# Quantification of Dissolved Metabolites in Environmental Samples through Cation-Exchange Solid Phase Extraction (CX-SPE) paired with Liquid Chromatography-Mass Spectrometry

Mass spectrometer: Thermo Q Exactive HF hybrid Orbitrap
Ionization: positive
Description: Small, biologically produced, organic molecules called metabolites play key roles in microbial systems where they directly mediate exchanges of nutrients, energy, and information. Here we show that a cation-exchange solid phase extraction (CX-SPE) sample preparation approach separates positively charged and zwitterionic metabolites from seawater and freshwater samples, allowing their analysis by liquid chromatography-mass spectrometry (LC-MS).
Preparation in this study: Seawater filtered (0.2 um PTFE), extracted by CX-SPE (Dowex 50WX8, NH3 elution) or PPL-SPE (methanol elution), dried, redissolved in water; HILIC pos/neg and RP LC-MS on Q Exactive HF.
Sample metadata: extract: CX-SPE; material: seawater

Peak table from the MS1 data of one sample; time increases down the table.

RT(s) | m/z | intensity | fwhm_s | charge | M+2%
1054 | 321.914 | 2.2e4 | 120 | - | -
1055 | 399.891 | 3.0e4 | 123 | - | -
1058 | 105.045 | 3.8e4 | 13 | - | -
1062 | 382.877 | 3.9e4 | 186 | - | -
1062 | 105.045 | 3.8e4 | 5 | - | -
1065 | 105.045 | 4.0e4 | 13 | - | -
1065 | 474.894 | 1.7e4 | 171 | - | -
1069 | 88.076 | 1.3e5 | 42 | - | -
1069 | 212.074 | 3.2e4 | 8 | - | -
1070 | 422.869 | 4.5e4 | 250 | - | -
1070 | 366.875 | 2.1e4 | 181 | - | -
1075 | 404.859 | 2.2e4 | 211 | - | -
1078 | 105.045 | 3.3e4 | 17 | - | -
1080 | 156.991 | 7.3e4 | 4 | - | -
1080 | 115.964 | 2.2e4 | 16 | - | -
1085 | 212.074 | 3.0e4 | 7 | - | -
1086 | 158.986 | 2.3e4 | 14 | - | -
1088 | 144.934 | 1.6e4 | 53 | - | -
1096 | 105.045 | 3.5e4 | 7 | - | -
1096 | 421.874 | 1.6e4 | 150 | - | -
1103 | 97.051 | 2.0e4 | 16 | - | -
1103 | 144.081 | 1.9e4 | 31 | - | -
1103 | 450.341 | 1.7e4 | 331 | - | -
1103 | 120.081 | 1.6e4 | 24 | - | -
1104 | 70.066 | 6.9e4 | 26 | - | -
1104 | 112.062 | 5.8e4 | 18 | - | -
1104 | 96.056 | 5.4e4 | 24 | - | -
1104 | 212.075 | 4.9e4 | 53 | - | -
1104 | 120.056 | 2.8e4 | 23 | - | -
1104 | 70.041 | 1.8e4 | 23 | - | -
1106 | 105.045 | 4.1e4 | 7 | - | -
1108 | 242.955 | 2.3e4 | 9 | - | -
1108 | 108.045 | 1.7e4 | 32 | - | -
1111 | 88.076 | 1.2e5 | 28 | - | -
1112 | 397.398 | 1.6e4 | 61 | - | -
1118 | 105.045 | 3.7e4 | 15 | - | -
1132 | 278.903 | 3.2e4 | 379 | - | -
1132 | 105.045 | 3.0e4 | 17 | - | -
1136 | 338.952 | 1.6e4 | 10 | - | -
1138 | 316.970 | 2.7e4 | 12 | - | -
1139 | 158.986 | 1.8e4 | 75 | - | -
1140 | 108.081 | 1.6e4 | 44 | - | -
1144 | 105.045 | 3.3e4 | 9 | - | -
1156 | 78.956 | 4.2e4 | 386 | - | -
1156 | 105.045 | 3.5e4 | 42 | - | -
1156 | 146.926 | 2.0e4 | 203 | - | -
1167 | 296.053 | 4.3e4 | 236 | - | -
1167 | 97.051 | 1.8e4 | 21 | - | -
1167 | 108.045 | 1.6e4 | 25 | - | -
1169 | 216.095 | 2.8e4 | 307 | - | -
1169 | 285.229 | 1.7e4 | 126 | - | -
1169 | 70.041 | 1.6e4 | 27 | - | -
1171 | 376.008 | 2.1e4 | 187 | - | -
1185 | 198.149 | 1.6e4 | 4 | - | -
1191 | 175.119 | 4.3e4 | 36 | - | -
1191 | 218.937 | 2.7e4 | 248 | - | -
1192 | 284.870 | 3.6e4 | 188 | - | -
1207 | 506.853 | 1.9e4 | 30 | - | -
1207 | 402.016 | 1.8e4 | 171 | - | -
1208 | 120.941 | 1.6e4 | 222 | - | -
1209 | 166.975 | 4.1e4 | 386 | - | -
1209 | 105.045 | 3.2e4 | 32 | - | -
1209 | 166.916 | 2.5e4 | 200 | - | -
1211 | 300.885 | 2.9e4 | 199 | - | -
1230 | 105.045 | 2.8e4 | 5 | - | -
1232 | 362.024 | 3.3e4 | 149 | - | -
1233 | 105.045 | 2.5e4 | 5 | - | -
1237 | 142.948 | 2.6e4 | 240 | - | -
1238 | 252.025 | 2.5e4 | 189 | - | -
1242 | 80.948 | 5.2e4 | 260 | - | -
1243 | 105.045 | 2.6e4 | 12 | - | -
1244 | 189.020 | 2.5e4 | 677 | - | -
1245 | 107.061 | 3.5e4 | 9 | - | -
1245 | 108.045 | 2.5e4 | 18 | - | -
1245 | 116.002 | 2.2e4 | 151 | - | -
1246 | 96.056 | 6.4e4 | 16 | - | -
1246 | 112.062 | 6.2e4 | 16 | - | -
1246 | 120.056 | 3.6e4 | 12 | - | -
1246 | 144.081 | 1.9e4 | 16 | - | -
1247 | 126.078 | 2.1e4 | 388 | - | -
1247 | 220.926 | 1.6e4 | 131 | - | -
1247 | 290.884 | 2.9e4 | 137 | - | -
1247 | 97.051 | 2.2e4 | 24 | - | -
1247 | 85.051 | 1.5e4 | 31 | - | -
1252 | 310.878 | 7.5e4 | 156 | - | -
1252 | 89.060 | 1.6e4 | 88 | - | -
1253 | 181.034 | 8.4e4 | 230 | - | -
1253 | 380.875 | 3.7e4 | 112 | - | -
1253 | 376.849 | 3.1e4 | 117 | - | -
1253 | 105.045 | 2.7e4 | 25 | - | -
1253 | 360.868 | 1.9e4 | 181 | - | -
1254 | 186.912 | 4.3e4 | 188 | - | -
1254 | 147.055 | 1.6e4 | 470 | - | -
1254 | 198.149 | 1.6e4 | 86 | - | -
1258 | 306.852 | 3.6e4 | 156 | - | -
1258 | 222.879 | 2.7e4 | 129 | - | -
1258 | 328.844 | 2.0e4 | 127 | - | -
1259 | 164.930 | 3.8e4 | 181 | - | -
1260 | 402.883 | 3.9e4 | 127 | - | -
1260 | 198.001 | 2.0e4 | 90 | - | -
